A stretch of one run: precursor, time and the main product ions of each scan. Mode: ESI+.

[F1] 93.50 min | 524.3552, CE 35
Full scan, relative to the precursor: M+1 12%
<505.4837, 100>
<506.4758, 49>
<185.0513, 42>

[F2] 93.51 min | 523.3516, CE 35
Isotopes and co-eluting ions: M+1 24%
<505.4009, 100>
<185.0939, 29>

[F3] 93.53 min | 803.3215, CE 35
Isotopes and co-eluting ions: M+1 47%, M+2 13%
<784.7272, 100>
<785.7610, 62>
<766.3874, 32>
<696.7913, 27>
<545.5331, 27>
<758.1917, 26>
<759.8918, 24>
<771.4900, 24>
<774.9461, 22>
<655.5655, 21>

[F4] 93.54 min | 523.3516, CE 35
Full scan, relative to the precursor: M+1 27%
<505.4465, 100>
<185.1395, 28>

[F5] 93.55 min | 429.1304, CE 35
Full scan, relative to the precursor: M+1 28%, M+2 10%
<237.0020, 100>
<411.4121, 13>
<410.3748, 6>
<341.0440, 5>

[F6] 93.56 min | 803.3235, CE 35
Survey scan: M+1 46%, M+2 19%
<784.7339, 100>
<785.5941, 32>
<745.6441, 25>
<758.6367, 22>
<696.7429, 20>
<783.9841, 17>
<766.6349, 17>
<632.2351, 17>
<564.4674, 15>
<724.5236, 14>

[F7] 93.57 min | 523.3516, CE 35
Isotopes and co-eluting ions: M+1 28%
<505.4663, 100>
<185.0841, 30>

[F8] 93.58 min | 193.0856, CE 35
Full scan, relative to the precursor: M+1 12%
<164.9906, 100>
<163.0945, 50>
<135.0891, 25>
<107.0137, 5>

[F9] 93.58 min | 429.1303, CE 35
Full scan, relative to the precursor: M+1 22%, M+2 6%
<236.9783, 100>
<411.4566, 12>
<410.3913, 7>
<383.4487, 5>
<341.1577, 4>

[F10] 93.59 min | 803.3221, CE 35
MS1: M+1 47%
<784.6329, 100>
<785.6193, 62>
<702.5833, 19>
<668.2266, 15>
<779.8139, 15>
<757.1115, 14>
<739.3691, 13>
<630.9451, 12>
<617.4240, 10>
<743.6600, 9>

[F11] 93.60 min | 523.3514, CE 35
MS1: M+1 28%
<505.3926, 100>
<185.1034, 30>

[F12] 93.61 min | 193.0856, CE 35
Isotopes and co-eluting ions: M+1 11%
<165.0135, 100>
<163.0491, 52>
<135.1093, 26>
<107.0224, 5>

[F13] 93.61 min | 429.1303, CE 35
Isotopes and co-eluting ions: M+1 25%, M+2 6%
<236.9831, 100>
<411.3700, 10>
<410.3659, 9>
<341.1555, 5>
<383.3236, 4>

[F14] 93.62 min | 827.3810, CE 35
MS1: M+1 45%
<271.1721, 100>
<695.4599, 68>
<569.4389, 26>
<809.5266, 17>
<808.6411, 9>
<677.4642, 7>
<389.4368, 5>

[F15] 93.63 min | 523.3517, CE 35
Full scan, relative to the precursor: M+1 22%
<505.4528, 100>
<185.1147, 28>

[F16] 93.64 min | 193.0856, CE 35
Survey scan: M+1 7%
<164.9861, 100>
<163.1025, 53>
<135.0889, 26>
<107.0372, 5>

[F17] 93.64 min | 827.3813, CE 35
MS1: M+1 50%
<271.1590, 100>
<695.4073, 65>
<569.5078, 18>
<809.5063, 17>
<808.4767, 5>
<677.6285, 5>

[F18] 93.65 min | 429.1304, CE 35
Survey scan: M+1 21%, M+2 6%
<237.0720, 100>
<411.3723, 12>
<341.1549, 7>
<383.2318, 6>
<393.2791, 4>

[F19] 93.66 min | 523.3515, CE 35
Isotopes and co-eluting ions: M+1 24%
<505.4578, 100>
<185.1614, 31>

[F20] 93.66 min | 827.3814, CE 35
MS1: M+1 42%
<271.1567, 100>
<695.3842, 57>
<569.4380, 14>
<809.6002, 12>
<568.6566, 5>
<808.5729, 5>
<677.4503, 5>

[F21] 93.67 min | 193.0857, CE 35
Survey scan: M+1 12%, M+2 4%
<164.9957, 100>
<163.0304, 52>
<134.9977, 25>
<107.0563, 5>

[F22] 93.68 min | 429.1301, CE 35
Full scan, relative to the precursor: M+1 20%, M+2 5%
<236.9660, 100>
<411.3446, 16>
<410.4873, 13>
<341.1740, 8>
<393.4248, 6>

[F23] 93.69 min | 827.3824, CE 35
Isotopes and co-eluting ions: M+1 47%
<271.1430, 100>
<695.3886, 61>
<569.4602, 15>
<809.6434, 9>
<677.4348, 6>
<808.6155, 5>

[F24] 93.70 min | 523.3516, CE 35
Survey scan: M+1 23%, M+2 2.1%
<505.4503, 100>
<184.9967, 32>

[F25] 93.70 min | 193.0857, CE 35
<164.9949, 100>
<163.0339, 54>
<135.0721, 27>
<106.9343, 6>

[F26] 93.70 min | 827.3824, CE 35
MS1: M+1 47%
<271.1165, 100>
<695.3640, 69>
<809.5386, 10>
<569.3670, 9>
<696.4380, 6>
<677.5090, 5>

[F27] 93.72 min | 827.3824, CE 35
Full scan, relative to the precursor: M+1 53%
<271.1076, 100>
<695.3945, 65>
<569.5071, 9>
<677.4341, 6>
<809.6485, 6>
<808.7409, 5>

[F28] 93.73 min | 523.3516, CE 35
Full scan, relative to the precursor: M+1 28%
<505.5081, 100>
<185.1181, 28>
<504.7565, 7>

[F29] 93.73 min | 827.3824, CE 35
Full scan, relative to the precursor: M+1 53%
<271.0970, 100>
<695.3854, 62>
<569.4256, 8>
<809.5950, 6>
<677.4724, 5>
<696.3764, 4>

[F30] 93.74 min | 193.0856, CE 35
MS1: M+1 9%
<165.0023, 100>
<163.0081, 55>
<135.0108, 25>
<107.0045, 6>

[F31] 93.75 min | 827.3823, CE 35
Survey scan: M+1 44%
<271.1165, 100>
<695.4489, 65>
<569.5042, 9>
<809.5738, 7>
<677.4092, 5>

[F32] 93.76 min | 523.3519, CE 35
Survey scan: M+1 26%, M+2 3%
<505.4774, 100>
<185.0449, 31>
<504.8242, 10>

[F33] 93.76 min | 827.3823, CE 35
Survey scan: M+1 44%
<271.0762, 100>
<695.3745, 66>
<569.4245, 7>
<809.5259, 6>
<677.4652, 4>
<696.3212, 4>

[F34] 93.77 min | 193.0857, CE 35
<165.0200, 100>
<163.0419, 52>
<134.9895, 25>
<107.0363, 5>

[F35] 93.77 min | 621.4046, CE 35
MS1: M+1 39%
<427.4212, 100>
<603.5191, 85>
<602.7088, 26>
<411.3517, 17>
<589.6838, 10>
<585.6506, 9>
<575.7013, 6>
<426.4020, 6>
<561.5482, 5>
<584.7916, 5>

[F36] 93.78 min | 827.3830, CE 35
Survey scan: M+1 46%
<271.1111, 100>
<695.3703, 59>
<677.4261, 6>
<569.4365, 5>

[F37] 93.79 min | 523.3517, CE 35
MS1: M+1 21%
<505.4752, 100>
<185.0234, 31>

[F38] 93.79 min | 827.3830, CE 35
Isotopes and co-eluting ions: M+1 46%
<271.0747, 100>
<695.3766, 70>
<696.3836, 7>
<809.5195, 6>
<569.3801, 5>
<677.4415, 4>

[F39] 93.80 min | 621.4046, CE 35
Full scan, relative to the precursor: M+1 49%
<427.3442, 100>
<603.4350, 77>
<602.5815, 17>
<411.4093, 14>
<585.5366, 8>
<561.5676, 6>
<560.6005, 6>

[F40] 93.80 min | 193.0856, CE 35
<164.9704, 100>
<163.0183, 50>
<134.9857, 24>
<107.0212, 5>

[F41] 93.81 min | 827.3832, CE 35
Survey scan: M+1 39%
<271.1119, 100>
<695.4310, 67>
<677.4820, 5>
<569.4253, 4>

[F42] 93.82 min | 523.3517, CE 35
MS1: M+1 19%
<505.4479, 100>
<185.0275, 26>

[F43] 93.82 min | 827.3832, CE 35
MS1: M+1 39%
<271.1042, 100>
<695.3880, 64>
<696.4407, 7>
<677.5217, 5>
<809.4739, 5>
<272.2082, 4>

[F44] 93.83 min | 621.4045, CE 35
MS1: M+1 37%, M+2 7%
<427.4849, 100>
<603.6181, 82>
<602.8209, 30>
<426.8489, 26>
<411.3661, 13>
<585.7083, 10>
<561.5837, 7>
<560.6914, 7>
<584.8806, 7>
<533.5101, 5>

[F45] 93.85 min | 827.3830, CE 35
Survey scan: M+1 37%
<271.0766, 100>
<695.3681, 69>
<677.4721, 6>
<809.6981, 4>

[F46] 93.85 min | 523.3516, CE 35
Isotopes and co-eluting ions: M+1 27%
<505.4588, 100>
<185.0700, 27>

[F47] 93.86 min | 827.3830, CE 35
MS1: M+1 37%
<271.0646, 100>
<695.3431, 66>
<696.4543, 8>
<677.3807, 6>
<809.4852, 5>

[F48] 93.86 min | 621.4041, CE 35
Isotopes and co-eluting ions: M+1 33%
<427.3395, 100>
<603.4935, 74>
<602.5152, 17>
<411.4682, 14>
<585.6137, 5>
<584.7808, 4>
<561.6775, 4>

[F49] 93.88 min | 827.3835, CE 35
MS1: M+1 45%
<271.0866, 100>
<695.3797, 61>
<809.6462, 5>
<677.5228, 5>

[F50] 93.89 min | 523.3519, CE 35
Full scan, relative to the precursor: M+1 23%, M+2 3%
<505.4564, 100>
<184.9888, 27>

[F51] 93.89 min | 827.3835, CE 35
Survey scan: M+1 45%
<271.0878, 100>
<695.3859, 61>
<696.4808, 7>
<677.3374, 4>

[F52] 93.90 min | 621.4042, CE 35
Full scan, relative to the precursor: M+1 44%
<427.3627, 100>
<603.5546, 66>
<602.7191, 21>
<426.6734, 17>
<585.5222, 16>
<411.3940, 15>
<561.5512, 8>
<574.9883, 6>
<562.5422, 5>
<589.6138, 4>

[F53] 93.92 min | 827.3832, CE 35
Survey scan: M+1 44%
<271.0947, 100>
<695.3642, 70>
<677.5276, 5>

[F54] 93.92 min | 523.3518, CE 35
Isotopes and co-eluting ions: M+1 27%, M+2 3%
<505.4539, 100>
<185.1074, 30>

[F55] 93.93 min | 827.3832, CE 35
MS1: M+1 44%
<271.1230, 100>
<695.3883, 65>
<696.3898, 10>
<677.5078, 6>
<272.1953, 5>
<809.6544, 4>

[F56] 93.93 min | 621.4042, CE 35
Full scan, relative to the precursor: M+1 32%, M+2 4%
<427.3404, 100>
<603.6096, 67>
<602.9622, 45>
<411.4330, 16>
<585.6199, 15>
<426.3783, 12>
<561.6573, 9>
<567.6000, 8>
<575.4077, 6>
<525.3676, 5>

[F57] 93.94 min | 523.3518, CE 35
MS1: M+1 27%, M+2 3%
<505.4857, 100>
<506.4324, 41>
<185.0459, 40>

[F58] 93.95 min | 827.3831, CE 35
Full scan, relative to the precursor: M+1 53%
<271.1638, 100>
<695.3984, 65>
<809.5585, 6>
<677.3501, 6>

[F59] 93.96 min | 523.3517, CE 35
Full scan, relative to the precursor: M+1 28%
<505.4140, 100>
<185.0595, 30>

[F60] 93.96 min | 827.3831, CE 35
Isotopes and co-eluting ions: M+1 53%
<271.1046, 100>
<695.4021, 55>
<696.4825, 13>
<272.1767, 11>
<809.5732, 7>
<677.5540, 5>

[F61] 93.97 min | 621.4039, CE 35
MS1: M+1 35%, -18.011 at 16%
<427.2817, 100>
<603.4981, 93>
<602.4905, 31>
<585.5010, 30>
<411.2037, 25>
<426.2633, 12>
<589.7075, 7>
<567.2793, 7>
<560.6826, 7>
<563.7153, 6>

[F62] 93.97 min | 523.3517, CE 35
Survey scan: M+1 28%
<505.4838, 100>
<506.4684, 35>
<185.0572, 33>

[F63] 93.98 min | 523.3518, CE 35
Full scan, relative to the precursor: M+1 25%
<505.5118, 100>
<184.9922, 32>
<504.5620, 7>

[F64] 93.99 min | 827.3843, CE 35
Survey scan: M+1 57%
<271.1533, 100>
<695.4448, 66>
<677.4753, 6>
<809.5256, 5>
<403.2340, 5>
<808.6258, 5>
<569.3870, 4>

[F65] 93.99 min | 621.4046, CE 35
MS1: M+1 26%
<603.5591, 100>
<427.3105, 98>
<602.7482, 39>
<585.5626, 32>
<411.4211, 21>
<561.5263, 15>
<560.4614, 9>
<567.5837, 9>
<426.3289, 9>
<525.5186, 9>

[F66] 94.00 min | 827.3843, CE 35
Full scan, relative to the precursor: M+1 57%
<271.1002, 100>
<695.3741, 59>
<696.3918, 16>
<272.1583, 9>
<809.5406, 8>
<810.6132, 5>

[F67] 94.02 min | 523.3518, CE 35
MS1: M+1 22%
<505.3975, 100>
<185.0437, 30>

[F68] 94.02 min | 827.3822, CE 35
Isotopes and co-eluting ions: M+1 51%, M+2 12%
<271.1758, 100>
<695.3755, 69>
<808.8683, 10>
<677.6683, 7>
<809.5894, 7>

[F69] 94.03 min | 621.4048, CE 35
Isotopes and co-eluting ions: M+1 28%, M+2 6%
<603.5355, 100>
<427.4020, 67>
<585.5345, 36>
<602.5835, 31>
<411.3461, 30>
<561.6020, 23>
<567.5895, 14>
<525.5612, 10>
<584.6535, 8>
<557.3492, 8>

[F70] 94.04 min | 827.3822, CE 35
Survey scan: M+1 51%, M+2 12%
<271.1035, 100>
<695.4313, 70>
<696.5112, 19>
<809.4324, 13>
<272.1550, 12>
<810.5928, 9>
<677.5319, 7>
<569.3998, 6>
<781.7200, 4>

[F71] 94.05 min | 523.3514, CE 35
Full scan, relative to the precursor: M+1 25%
<505.4053, 100>
<185.0896, 30>

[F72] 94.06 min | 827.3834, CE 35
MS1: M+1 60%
<271.0727, 100>
<695.4095, 60>
<809.6254, 17>
<808.4874, 10>
<677.5439, 5>

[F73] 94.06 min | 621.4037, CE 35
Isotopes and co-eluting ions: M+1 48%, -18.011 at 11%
<603.4459, 100>
<427.4017, 59>
<585.5261, 54>
<411.3806, 35>
<602.5027, 31>
<567.5578, 20>
<561.5642, 11>
<563.5124, 9>
<577.5305, 9>
<559.6293, 9>

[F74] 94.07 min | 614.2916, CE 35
<595.4622, 100>
<596.3614, 94>
<567.7424, 50>
<597.3660, 35>
<554.4667, 32>
<483.4412, 24>
<509.4294, 22>
<553.5274, 22>
<568.6418, 16>
<525.5827, 16>

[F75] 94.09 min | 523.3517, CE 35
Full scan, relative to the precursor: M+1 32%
<505.5123, 100>
<185.0193, 37>
<504.8995, 20>

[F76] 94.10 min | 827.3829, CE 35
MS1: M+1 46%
<271.1502, 100>
<695.4216, 49>
<809.9993, 8>
<809.3935, 8>
<808.4910, 8>
<593.1824, 5>
<767.7227, 4>

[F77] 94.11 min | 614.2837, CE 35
<595.5714, 100>
<596.5441, 58>
<554.6534, 32>
<597.4338, 29>
<483.4505, 27>
<567.8260, 26>
<525.4588, 24>
<553.6113, 21>
<465.4379, 19>
<604.9096, 19>

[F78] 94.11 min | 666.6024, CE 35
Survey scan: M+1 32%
<648.4664, 100>
<606.5345, 51>
<634.5862, 41>
<638.5514, 30>
<544.9849, 26>
<630.7272, 25>
<535.4886, 23>
<452.2360, 21>
<610.5709, 20>
<578.4544, 20>

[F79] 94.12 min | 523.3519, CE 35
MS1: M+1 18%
<505.3939, 100>
<185.0137, 33>

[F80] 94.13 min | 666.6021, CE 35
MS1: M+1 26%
<648.7032, 100>
<544.9440, 43>
<311.3638, 22>
<478.3711, 20>
<647.8858, 18>
<634.4439, 17>
<630.9232, 15>
<602.4005, 13>
<610.4541, 11>
<618.9307, 10>

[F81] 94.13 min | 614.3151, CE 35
<595.4365, 100>
<596.4327, 89>
<567.5305, 47>
<553.4048, 33>
<555.4712, 27>
<568.7006, 25>
<577.4660, 24>
<554.3674, 23>
<509.5189, 19>
<524.3519, 18>

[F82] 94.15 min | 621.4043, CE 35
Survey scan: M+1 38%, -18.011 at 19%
<603.6730, 100>
<427.4565, 78>
<602.9587, 72>
<585.6512, 69>
<411.3456, 35>
<567.4478, 27>
<561.4909, 18>
<589.2230, 16>
<447.3863, 15>
<560.5999, 14>

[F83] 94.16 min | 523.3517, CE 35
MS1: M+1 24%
<505.3923, 100>
<185.0207, 28>

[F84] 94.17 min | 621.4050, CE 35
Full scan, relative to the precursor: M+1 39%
<603.4478, 100>
<427.3238, 77>
<585.5294, 67>
<602.5511, 36>
<411.3950, 31>
<567.7184, 18>
<561.4380, 14>
<525.5113, 12>
<563.5478, 10>
<433.3713, 10>

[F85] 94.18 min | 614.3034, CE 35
<595.5261, 100>
<567.6690, 46>
<596.4788, 39>
<568.6202, 29>
<597.4736, 25>
<553.4498, 24>
<467.3424, 16>
<585.5937, 16>
<582.9901, 14>
<572.7800, 13>

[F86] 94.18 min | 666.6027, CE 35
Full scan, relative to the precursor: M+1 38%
<648.7139, 100>
<634.4634, 21>
<545.0109, 19>
<619.2104, 17>
<620.2369, 16>
<610.4755, 15>
<298.3160, 14>
<261.9308, 14>
<518.1749, 13>
<313.2630, 12>

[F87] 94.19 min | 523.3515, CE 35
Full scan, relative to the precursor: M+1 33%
<505.4733, 100>
<185.0551, 28>
<504.5776, 8>

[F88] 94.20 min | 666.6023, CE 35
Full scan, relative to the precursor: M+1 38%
<648.4888, 100>
<634.4196, 45>
<649.9545, 35>
<384.3813, 27>
<622.2090, 26>
<569.4445, 26>
<520.4838, 19>
<544.9404, 19>
<630.6436, 17>
<610.6471, 16>

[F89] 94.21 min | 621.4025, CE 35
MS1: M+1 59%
<603.4915, 100>
<427.3506, 72>
<585.5585, 30>
<602.5974, 30>
<411.4663, 22>
<561.5212, 12>
<567.6216, 11>
<426.2784, 10>
<563.7239, 7>
<560.4615, 6>

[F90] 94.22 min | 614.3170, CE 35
<567.7455, 100>
<596.3926, 91>
<595.5510, 68>
<597.3275, 63>
<568.5641, 44>
<555.4901, 34>
<425.2773, 31>
<569.4438, 27>
<529.5766, 25>
<553.3946, 24>

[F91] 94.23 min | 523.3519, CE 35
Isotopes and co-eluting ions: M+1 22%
<505.4831, 100>
<185.0179, 31>

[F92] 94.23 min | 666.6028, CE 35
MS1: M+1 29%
<648.6216, 100>
<610.3702, 48>
<604.7053, 29>
<622.6406, 27>
<657.1744, 20>
<649.6123, 18>
<577.3090, 14>
<630.3815, 14>
<606.1913, 13>
<608.5513, 12>

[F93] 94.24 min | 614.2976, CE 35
<595.5526, 100>
<596.5123, 85>
<567.5770, 53>
<568.6047, 40>
<597.5841, 30>
<555.5521, 28>
<572.4986, 23>
<532.6832, 22>
<585.8155, 21>
<579.3796, 20>

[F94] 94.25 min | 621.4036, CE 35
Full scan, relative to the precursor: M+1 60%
<603.4836, 100>
<427.4052, 71>
<602.6454, 30>
<585.6230, 23>
<411.2996, 20>
<426.3215, 9>
<560.6057, 8>
<547.3217, 7>
<567.4881, 7>
<589.7758, 6>

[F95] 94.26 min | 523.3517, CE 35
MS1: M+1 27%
<505.3882, 100>
<185.1149, 24>

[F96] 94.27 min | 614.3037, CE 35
<595.5989, 100>
<567.6463, 61>
<596.5363, 61>
<597.4522, 32>
<554.5070, 32>
<569.4338, 24>
<509.5259, 21>
<511.4509, 18>
<556.9053, 16>
<539.5533, 16>

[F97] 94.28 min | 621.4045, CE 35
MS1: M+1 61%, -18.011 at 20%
<603.3427, 100>
<427.4995, 47>
<426.8967, 25>
<585.5579, 17>
<411.3990, 14>
<561.5193, 7>
<567.5665, 6>
<589.6409, 4>
<584.6133, 4>

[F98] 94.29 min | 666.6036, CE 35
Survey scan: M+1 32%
<648.5788, 100>
<647.8960, 30>
<619.7498, 26>
<630.5776, 26>
<609.5550, 18>
<622.4267, 16>
<551.4803, 16>
<649.5927, 15>
<623.7275, 14>
<497.7937, 14>

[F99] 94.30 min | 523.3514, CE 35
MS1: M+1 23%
<505.3941, 100>
<185.0162, 26>

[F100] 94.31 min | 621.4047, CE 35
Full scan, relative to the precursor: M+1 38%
<603.6039, 100>
<427.4475, 88>
<602.8500, 36>
<585.4728, 15>
<411.4654, 12>
<567.5872, 6>
<589.3618, 6>
<560.7880, 6>
<561.5983, 5>
<525.5975, 4>

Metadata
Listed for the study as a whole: Petroselinum crispum, blank sample
Instrument: LTQ-FT (Thermo Fisher Scientific)
Run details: cultivar: Paramount; tissue: root; organism: Petroselinum crispum; treatment: cultivation shelf grown, 15N labeled
Data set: LC-MS analysis of parsley
